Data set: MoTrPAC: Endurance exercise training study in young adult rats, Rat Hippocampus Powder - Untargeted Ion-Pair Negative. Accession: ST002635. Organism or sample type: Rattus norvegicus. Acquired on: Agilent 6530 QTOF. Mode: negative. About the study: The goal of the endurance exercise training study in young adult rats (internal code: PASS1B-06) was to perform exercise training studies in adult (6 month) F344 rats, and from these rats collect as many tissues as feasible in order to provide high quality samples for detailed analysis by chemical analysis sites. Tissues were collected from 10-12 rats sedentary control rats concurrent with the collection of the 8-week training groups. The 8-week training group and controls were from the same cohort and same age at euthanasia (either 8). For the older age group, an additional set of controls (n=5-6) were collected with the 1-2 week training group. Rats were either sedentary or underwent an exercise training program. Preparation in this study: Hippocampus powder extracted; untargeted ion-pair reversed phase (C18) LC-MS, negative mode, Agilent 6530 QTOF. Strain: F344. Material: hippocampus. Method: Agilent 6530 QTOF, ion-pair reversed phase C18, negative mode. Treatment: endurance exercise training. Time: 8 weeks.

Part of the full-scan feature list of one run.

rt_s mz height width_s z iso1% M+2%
815 937.068 1.4e3 8 - - -
815 532.111 1.3e3 11 - - -
815 902.067 1.3e3 7 - - -
815 585.029 1.2e3 8 - - -
815 712.045 1.2e3 26 - - -
816 797.045 2.9e3 43 - - -
816 705.034 2.5e3 47 - - -
816 857.050 2.5e3 38 - - -
816 729.040 2.4e3 39 - - -
816 699.027 2.4e3 22 - - -
816 711.029 2.3e3 12 - - -
816 887.059 1.6e3 19 - - -
816 822.061 1.6e3 25 - - -
816 895.068 1.6e3 22 1 77 -
816 597.018 1.6e3 14 - - -
816 929.066 1.4e3 26 - - -
816 678.022 1.4e3 13 - - -
816 474.984 1.1e3 12 - - -
816 565.021 1.1e3 7 - - -
816 115.921 1.0e3 15 - - -
817 757.039 3.0e3 21 - - -
817 715.037 3.0e3 38 - - -
817 765.044 2.8e3 36 - - -
817 761.042 2.5e3 27 - - -
817 837.047 2.4e3 27 - - -
817 683.031 2.4e3 30 1 58 -
817 833.050 2.3e3 43 - - -
817 643.025 2.3e3 24 - - -
817 663.025 2.2e3 22 - - -
817 815.051 2.2e3 29 - - -
817 687.031 2.2e3 29 - - -
817 847.054 2.1e3 39 - - -
817 829.059 2.1e3 20 - - -
817 661.028 2.1e3 20 - - -
817 849.059 2.1e3 21 - - -
817 865.058 2.0e3 17 - - -
817 599.009 1.9e3 17 - - -
817 893.064 1.8e3 12 - - -
817 877.062 1.7e3 22 - - -
817 911.056 1.6e3 15 - - -
817 889.062 1.5e3 15 - - -
817 676.042 1.4e3 23 - - -
817 931.074 1.3e3 5 - - -
817 581.028 1.3e3 7 - - -
817 923.065 1.2e3 31 - - -
817 864.073 1.2e3 12 - - -
817 654.042 1.1e3 8 - - -
817 535.018 1.1e3 22 - - -
817 943.056 1.0e3 11 - - -
818 571.853 3.2e3 42 - - -
818 835.056 3.0e3 20 - - -
818 771.039 2.8e3 30 - - -
818 805.053 2.8e3 38 1 68 -
818 793.048 2.6e3 28 1 54 87
818 785.051 2.6e3 19 - - -
818 723.038 2.5e3 48 1 65 -
818 753.048 2.4e3 37 - - -
818 799.054 2.4e3 21 - - -
818 879.052 2.3e3 39 - - -
818 831.058 2.0e3 19 1 71 -
818 871.060 1.8e3 32 - - -
818 617.021 1.8e3 22 - - -
818 885.060 1.7e3 19 - - -
818 609.020 1.6e3 27 - - -
818 605.014 1.6e3 29 - - -
818 774.050 1.6e3 6 - - -
818 730.052 1.6e3 17 - - -
818 828.050 1.6e3 13 - - -
818 907.056 1.5e3 40 1 63 -
818 545.015 1.3e3 19 - - -
818 919.054 1.3e3 21 - - -
818 621.028 1.3e3 13 - - -
818 577.020 1.2e3 11 - - -
818 650.030 1.2e3 17 - - -
818 585.012 1.2e3 19 - - -
818 945.073 1.0e3 12 - - -
818 928.063 1.0e3 7 - - -
819 445.200 3.9e3 6 - - -
819 651.027 3.0e3 47 - - -
819 747.041 2.8e3 40 - - -
819 781.045 2.5e3 28 1 65 -
819 853.059 2.2e3 12 - - -
819 717.038 2.2e3 23 1 74 107
819 667.030 2.2e3 25 - - -
819 671.027 2.0e3 24 - - -
819 738.040 2.0e3 21 - - -
819 647.030 1.8e3 11 - - -
819 619.022 1.8e3 22 - - -
819 780.060 1.7e3 9 - - -
819 790.059 1.6e3 5 - - -
819 903.057 1.5e3 43 - - -
819 820.043 1.5e3 6 - - -
819 603.017 1.4e3 5 - - -
819 961.055 1.1e3 12 - - -
819 571.019 1.0e3 8 - - -
819 957.050 1.0e3 13 - - -
819 589.022 1.0e3 10 - - -
820 1166.695 3.4e3 20 - - -
820 733.036 3.2e3 38 - - -
820 777.042 3.2e3 32 1 52 92
820 359.184 3.0e3 5 - - -
820 695.032 2.9e3 33 1 59 101
820 486.876 2.7e3 43 - - -
820 769.043 2.7e3 38 - - -
820 721.032 2.7e3 28 - - -
820 789.046 2.5e3 24 - - -
820 731.030 2.3e3 17 - - -
820 839.048 2.3e3 34 1 68 95
820 707.034 2.3e3 20 - - -
820 840.058 2.2e3 14 - - -
820 693.041 2.2e3 27 - - -
820 817.050 2.1e3 32 1 81 109
820 764.035 2.0e3 16 - - -
820 767.042 2.0e3 5 - - -
820 754.054 1.9e3 27 - - -
820 381.165 1.8e3 5 - - -
820 758.039 1.8e3 17 - - -
820 746.044 1.6e3 28 - - -
820 664.039 1.5e3 13 - - -
820 430.292 1.4e3 7 - - -
820 888.056 1.2e3 25 - - -
820 884.056 1.2e3 17 - - -
820 892.064 1.1e3 14 - - -
820 559.010 1.1e3 8 - - -
821 727.034 3.5e3 26 1 44 -
821 759.043 3.0e3 45 1 63 -
821 725.035 2.9e3 41 - - -
821 675.030 2.6e3 57 - - -
821 755.044 2.6e3 22 1 54 -
821 771.048 2.6e3 31 - - -
821 869.059 2.5e3 38 1 69 -
821 685.029 2.4e3 13 - - -
821 801.047 2.4e3 30 - - -
821 693.031 2.4e3 48 1 71 -
821 843.051 2.3e3 38 - - -
821 821.051 2.3e3 39 - - -
821 781.036 2.2e3 16 - - -
821 813.053 2.1e3 20 - - -
821 659.033 1.8e3 17 1 67 -
821 814.052 1.8e3 24 - - -
821 647.023 1.8e3 30 - - -
821 734.049 1.7e3 28 - - -
821 830.063 1.7e3 16 - - -
821 784.052 1.7e3 29 - - -
821 631.027 1.7e3 25 1 50 -
821 639.026 1.6e3 19 - - -
821 850.056 1.6e3 26 - - -
821 645.023 1.6e3 8 - - -
821 744.055 1.6e3 13 - - -
821 766.054 1.5e3 8 - - -
821 716.050 1.5e3 13 - - -
821 874.047 1.4e3 13 - - -
821 916.066 1.3e3 27 - - -
821 900.053 1.3e3 20 - - -
821 595.028 1.3e3 5 - - -
821 664.029 1.2e3 20 - - -
822 751.039 2.8e3 40 - - -
822 811.044 2.7e3 19 1 65 -
822 803.052 2.7e3 22 1 74 -
822 725.042 2.7e3 7 1 69 94
822 868.064 2.6e3 46 - - -
822 837.059 2.1e3 15 - - -
822 851.067 2.1e3 6 1 80 -
822 836.058 2.0e3 25 - - -
822 706.042 1.9e3 16 - - -
822 682.033 1.8e3 19 - - -
822 867.065 1.7e3 20 - - -
822 444.162 1.6e3 6 - - -
822 810.052 1.6e3 17 - - -
822 866.061 1.5e3 23 - - -
822 882.065 1.3e3 22 - - -
822 860.059 1.3e3 9 - - -
822 658.048 1.3e3 9 - - -
822 614.028 1.1e3 9 - - -
823 741.808 4.0e3 65 - - -
823 751.030 2.9e3 21 - - -
823 756.045 2.4e3 18 - - -
823 627.022 2.3e3 30 - - -
823 649.021 2.1e3 29 - - -
823 673.022 1.9e3 20 - - -
823 863.064 1.9e3 12 1 71 -
823 655.020 1.9e3 16 - - -
823 667.018 1.7e3 17 - - -
823 824.056 1.7e3 20 - - -
823 788.058 1.7e3 33 - - -
823 621.015 1.7e3 10 - - -
823 842.061 1.7e3 10 - - -
823 816.055 1.6e3 21 - - -
823 688.034 1.6e3 12 - - -
823 826.055 1.5e3 16 - - -
823 901.064 1.5e3 17 1 76 -
823 905.060 1.4e3 25 1 51 -
823 862.064 1.4e3 40 - - -
823 666.025 1.4e3 11 - - -
823 391.292 1.3e3 8 - - -
823 551.019 1.3e3 11 - - -
823 904.067 1.2e3 8 - - -
824 745.038 3.1e3 44 - - -
824 701.035 2.8e3 39 1 50 -
824 739.035 2.4e3 10 - - -
